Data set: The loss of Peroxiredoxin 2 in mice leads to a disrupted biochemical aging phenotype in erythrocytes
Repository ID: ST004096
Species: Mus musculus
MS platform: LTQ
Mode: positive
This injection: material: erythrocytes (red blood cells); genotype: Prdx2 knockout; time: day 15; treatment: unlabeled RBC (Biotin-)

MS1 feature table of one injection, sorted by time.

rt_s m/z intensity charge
380 607.1 7.4e3 -
380 171.2 5.9e4 -
380 278.2 5.3e4 -
380 217.1 4.9e4 -
380 215.1 2.7e4 -
380 283.1 2.6e4 -
380 231.1 2.5e4 -
380 243.1 2.0e4 -
380 274.1 1.7e4 -
380 422.9 1.3e4 -
380 373.2 1.3e4 -
380 374.2 1.2e4 -
380 106.2 1.1e4 -
380 383.4 4.0e4 -
380 336.2 3.3e4 -
380 299.1 3.1e4 -
380 403.3 2.7e4 -
380 368.6 2.5e4 -
380 267.1 2.1e4 -
380 317.2 1.7e4 -
380 345.1 1.4e4 -
380 468.2 1.1e4 -
380 349.1 8.2e3 -
381 136.2 5.7e4 -
381 409.4 4.4e4 -
381 298.1 3.4e4 -
381 244.1 2.2e4 -
381 242.2 2.1e4 -
381 216.1 2.1e4 -
381 262.1 2.1e4 -
381 134.2 2.0e4 -
381 311.1 2.0e4 -
381 118.2 1.6e4 -
381 321.1 1.2e4 -
381 357.4 1.0e4 -
381 442.1 9.0e3 -
381 429.0 8.6e3 -
381 484.0 7.5e3 -
382 184.1 5.8e4 -
382 323.4 4.7e4 -
